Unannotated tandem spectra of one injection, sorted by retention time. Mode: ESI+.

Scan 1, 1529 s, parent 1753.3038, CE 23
177.3113 : 671
182.9682 : 773
192.5597 : 695
202.0893 : 999
203.1129 : 690
255.6586 : 694
436.1501 : 967
1103.0844 : 806
1645.5586 : 750
1684.7786 : 685

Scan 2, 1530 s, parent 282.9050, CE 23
60.0262 : 921
127.0159 : 979
181.8795 : 873
228.9665 : 999

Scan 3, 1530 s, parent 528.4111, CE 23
57.0612 : 188
174.0073 : 194
202.0777 : 999
276.2661 : 208

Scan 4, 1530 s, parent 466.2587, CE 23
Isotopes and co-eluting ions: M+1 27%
50.3160 : 168
57.4422 : 152
58.5531 : 167
60.4113 : 161
62.2557 : 175
74.5475 : 165
83.6369 : 167
85.4646 : 166
104.3466 : 158
140.3638 : 169
168.9423 : 223
202.0779 : 999

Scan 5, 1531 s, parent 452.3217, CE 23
59.9628 : 154
65.0896 : 167
79.0910 : 157
81.9452 : 146
94.0635 : 149
202.0777 : 999
210.1675 : 166
228.9610 : 612
228.9768 : 301
236.9153 : 160
257.7607 : 168

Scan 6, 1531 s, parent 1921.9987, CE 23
153.8047 : 187
202.0782 : 999
224.4968 : 191
269.9478 : 193
276.3568 : 190
292.2475 : 212
398.9275 : 193
428.7618 : 167
678.4762 : 240
830.3088 : 214
1282.1183 : 211
1534.2159 : 212

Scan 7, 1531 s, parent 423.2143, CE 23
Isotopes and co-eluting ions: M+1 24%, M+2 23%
202.0778 : 395
228.9611 : 191
228.9764 : 100
322.9703 : 63
377.9455 : 62
409.6953 : 63
423.2144 : 999

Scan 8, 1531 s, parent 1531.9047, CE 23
185.7425 : 194
202.0780 : 999
203.0825 : 260
204.4825 : 214
214.7769 : 185
228.9687 : 928
238.5127 : 214
263.7464 : 194
308.9532 : 180
381.6939 : 224
388.0181 : 223
408.7873 : 238
663.6840 : 248
1070.4309 : 249
1349.2654 : 240
1353.6306 : 221
1444.6942 : 220

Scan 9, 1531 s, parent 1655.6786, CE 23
156.6911 : 134
190.8456 : 161
202.0782 : 999
219.7549 : 143
268.3046 : 153
337.8440 : 148
345.9138 : 164
650.9305 : 170
919.6628 : 175
1177.4449 : 165
1517.1893 : 184
1614.3181 : 243

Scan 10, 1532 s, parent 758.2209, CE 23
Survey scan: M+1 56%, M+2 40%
80.9481 : 63
149.0453 : 143
167.0556 : 122
198.8556 : 53
202.0776 : 316
221.0848 : 138
225.0432 : 136
239.0958 : 202
246.0666 : 50
256.8089 : 49
281.0509 : 405
295.1038 : 110
299.0619 : 999
341.0186 : 121
345.1559 : 58
347.8889 : 52
355.0703 : 460
359.0291 : 321
415.0375 : 439
429.0887 : 722
475.0028 : 64
503.1077 : 671
513.5779 : 60
563.0714 : 48
758.2187 : 92

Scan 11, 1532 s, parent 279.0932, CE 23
56.9756 : 54
174.0967 : 62
194.8576 : 75
202.0782 : 392
203.0824 : 81
228.9684 : 237
279.0931 : 999

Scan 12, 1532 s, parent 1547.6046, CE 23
162.2580 : 192
202.0779 : 999
215.4194 : 171
228.9693 : 345
243.2196 : 209
313.1866 : 223
321.3232 : 176
529.8477 : 223
966.8877 : 181
1107.0969 : 216

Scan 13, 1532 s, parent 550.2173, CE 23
68.0609 : 300
135.0846 : 259
228.9600 : 999
228.9751 : 399
342.1593 : 269

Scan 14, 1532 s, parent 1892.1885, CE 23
155.2885 : 515
202.0891 : 999
302.0241 : 513
403.0522 : 450
748.6269 : 549
1553.2283 : 511
1783.1715 : 506

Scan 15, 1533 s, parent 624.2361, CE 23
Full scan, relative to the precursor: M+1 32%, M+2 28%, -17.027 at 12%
96.8570 : 282
164.7946 : 265
193.1254 : 288
202.0894 : 581
219.8680 : 259
228.9593 : 999
228.9748 : 496
238.7888 : 293
258.0790 : 250
261.0502 : 310
288.9634 : 302
315.8103 : 260
595.1386 : 297

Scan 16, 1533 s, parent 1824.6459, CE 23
164.0302 : 180
194.7859 : 179
217.8189 : 183
228.9655 : 999
264.0517 : 180
305.0614 : 183
408.9438 : 198
676.8905 : 255
796.0945 : 236
1495.8856 : 198
1664.7687 : 199

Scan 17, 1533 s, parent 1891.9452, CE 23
209.8123 : 999
245.5143 : 825
403.9539 : 897
612.0529 : 776
1085.5573 : 963

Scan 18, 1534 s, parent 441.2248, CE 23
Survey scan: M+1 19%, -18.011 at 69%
84.9381 : 32
103.0572 : 37
198.8487 : 33
228.9624 : 36
308.8225 : 31
324.1616 : 34
354.0259 : 32
378.2454 : 35
441.2245 : 999

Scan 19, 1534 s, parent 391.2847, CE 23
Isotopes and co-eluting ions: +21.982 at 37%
91.9391 : 624
103.1118 : 470
181.9972 : 493
187.0382 : 486
202.0894 : 978
228.9657 : 999

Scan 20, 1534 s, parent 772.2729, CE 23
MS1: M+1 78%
80.9478 : 999
207.8067 : 774
213.1612 : 736
382.8355 : 826
479.2613 : 818
566.3804 : 897
649.2930 : 925

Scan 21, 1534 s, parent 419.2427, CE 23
52.9723 : 999
84.9851 : 839
173.9827 : 906
249.7481 : 851

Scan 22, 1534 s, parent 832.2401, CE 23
107.9667 : 89
171.8640 : 66
202.0895 : 141
221.0841 : 149
225.0420 : 89
228.9666 : 138
239.0952 : 95
281.0506 : 118
285.2222 : 67
299.0623 : 198
333.0475 : 79
344.7671 : 65
355.0699 : 999
355.0957 : 89
359.0314 : 124
415.0379 : 156
429.0890 : 199
503.1081 : 105
569.3964 : 67
814.7791 : 80

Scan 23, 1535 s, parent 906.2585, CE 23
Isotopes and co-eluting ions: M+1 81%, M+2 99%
123.9401 : 787
130.0215 : 999
145.9817 : 748
163.1888 : 732
443.6813 : 817
518.8022 : 783
594.7185 : 898

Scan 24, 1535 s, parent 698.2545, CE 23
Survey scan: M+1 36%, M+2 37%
74.1552 : 695
83.4178 : 660
111.5248 : 674
152.8154 : 697
228.9583 : 999
228.9711 : 894

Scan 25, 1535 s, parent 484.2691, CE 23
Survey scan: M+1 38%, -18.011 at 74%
109.0528 : 845
130.0419 : 999
150.0632 : 889
170.0102 : 973
302.2274 : 966
332.8266 : 914

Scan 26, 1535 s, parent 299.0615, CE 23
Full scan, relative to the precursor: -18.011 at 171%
53.6928 : 757
82.6665 : 908
103.8071 : 746
134.3996 : 807
164.6032 : 765
168.9828 : 828
207.7275 : 801
225.1285 : 999

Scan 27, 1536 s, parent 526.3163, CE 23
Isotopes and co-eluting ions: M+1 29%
58.0649 : 906
76.9271 : 999
80.9356 : 913
178.0303 : 906
179.8888 : 869
259.8286 : 892
327.8490 : 837

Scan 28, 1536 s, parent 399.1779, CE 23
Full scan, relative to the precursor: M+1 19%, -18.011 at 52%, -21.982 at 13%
59.0791 : 19
73.0804 : 21
82.8833 : 19
108.9697 : 24
110.9633 : 21
228.0905 : 23
399.1778 : 999

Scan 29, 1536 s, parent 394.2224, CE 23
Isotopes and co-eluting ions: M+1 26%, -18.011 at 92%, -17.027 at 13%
50.3634 : 697
57.2610 : 763
61.8188 : 758
109.9916 : 659
114.7449 : 937
128.9380 : 763
139.6805 : 709
225.6483 : 999
324.5968 : 775

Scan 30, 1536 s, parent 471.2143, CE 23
53.1768 : 118
55.6085 : 124
63.2269 : 95
203.3043 : 108
227.2043 : 114
332.8087 : 112
471.2145 : 999

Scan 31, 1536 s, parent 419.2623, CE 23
59.9643 : 693
88.9782 : 771
142.9559 : 706
154.9492 : 669
161.9428 : 714
202.0894 : 999
228.1596 : 676

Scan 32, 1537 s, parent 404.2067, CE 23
59.3746 : 874
60.6514 : 896
61.3954 : 842
65.4997 : 902
67.2461 : 982
81.3750 : 873
110.4146 : 999
136.9432 : 961
139.6619 : 965
165.0998 : 967

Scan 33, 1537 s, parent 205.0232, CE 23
204.8896 : 90
204.9867 : 907
205.0233 : 999
205.1219 : 108
205.1959 : 127

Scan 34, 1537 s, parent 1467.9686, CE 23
202.0893 : 624
210.9186 : 376
211.7902 : 398
228.9582 : 999
228.9735 : 771
251.2233 : 383
275.0404 : 363
374.4191 : 403
690.6124 : 380

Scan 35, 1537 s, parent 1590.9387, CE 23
173.7887 : 714
202.0892 : 999
330.0555 : 655
330.6457 : 694
442.1135 : 699
653.6313 : 853
842.9047 : 690

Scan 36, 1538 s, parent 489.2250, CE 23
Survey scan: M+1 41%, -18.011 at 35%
153.9644 : 63
174.1009 : 58
376.8209 : 62
427.0231 : 76
439.3181 : 61
489.2260 : 999

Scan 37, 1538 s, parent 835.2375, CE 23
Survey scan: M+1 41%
96.0685 : 647
109.1481 : 539
149.9078 : 580
311.2178 : 517
355.0700 : 999
356.0709 : 797
365.1653 : 659
791.8039 : 568

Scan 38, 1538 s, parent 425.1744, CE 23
51.2438 : 183
55.8545 : 173
56.3358 : 198
111.2960 : 171
154.3243 : 171
160.5173 : 180
228.9662 : 999
425.1750 : 811

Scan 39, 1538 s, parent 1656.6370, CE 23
161.7932 : 582
202.0892 : 999
249.3171 : 584
297.5849 : 536
405.2520 : 606

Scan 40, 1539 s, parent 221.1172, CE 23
50.0035 : 51
50.9589 : 44
56.9473 : 45
90.9768 : 180
98.0737 : 38
185.8958 : 39
221.1173 : 999

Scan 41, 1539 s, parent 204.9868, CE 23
88.9782 : 181
204.9869 : 999

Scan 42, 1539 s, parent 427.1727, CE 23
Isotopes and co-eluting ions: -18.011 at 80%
80.9197 : 223
148.8257 : 281
390.8699 : 212
413.0121 : 283
427.1725 : 999

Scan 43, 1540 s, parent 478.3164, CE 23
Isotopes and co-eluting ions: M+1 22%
160.9386 : 533
202.0895 : 999
228.9675 : 839
239.1751 : 493
285.6910 : 514
404.3923 : 529

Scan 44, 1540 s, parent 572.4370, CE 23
102.9766 : 790
146.0001 : 851
285.8871 : 970
322.9821 : 716
554.7466 : 999

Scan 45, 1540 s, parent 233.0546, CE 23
102.9267 : 125
127.9273 : 107
161.9602 : 112
233.0540 : 999

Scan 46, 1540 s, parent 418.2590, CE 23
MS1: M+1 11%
195.7870 : 865
203.2400 : 928
266.0347 : 912
350.9669 : 999
406.8674 : 979

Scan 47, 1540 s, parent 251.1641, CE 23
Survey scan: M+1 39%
54.0012 : 177
135.0804 : 482
228.9658 : 833
251.1637 : 999

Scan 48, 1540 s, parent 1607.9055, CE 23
161.8974 : 501
202.0893 : 999
315.1137 : 553
454.4612 : 489
675.7003 : 491
1342.3293 : 549
1427.4620 : 657

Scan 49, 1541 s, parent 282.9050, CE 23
78.0065 : 535
109.8505 : 522
202.0894 : 999
218.7473 : 510
228.9647 : 706
231.7957 : 483
269.3202 : 639

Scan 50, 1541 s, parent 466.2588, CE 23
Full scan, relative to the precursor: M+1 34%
139.8190 : 567
202.0894 : 999
228.7661 : 578
228.9642 : 858
233.0015 : 583
455.7297 : 609

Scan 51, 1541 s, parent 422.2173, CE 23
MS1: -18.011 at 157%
55.8967 : 788
65.0849 : 828
89.0426 : 897
91.9877 : 830
145.1276 : 999
161.9550 : 753
207.8192 : 749
304.2279 : 732
316.2489 : 762
352.2906 : 784

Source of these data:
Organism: Homo sapiens
Acquired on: Thermo Orbitrap Exploris 240
Treatment: HCMV infection (TB40/E-GFP)
Material: cultured fibroblast cells
Strain: HFF-hTERT fibroblasts
Time: 48 hours post infection
Run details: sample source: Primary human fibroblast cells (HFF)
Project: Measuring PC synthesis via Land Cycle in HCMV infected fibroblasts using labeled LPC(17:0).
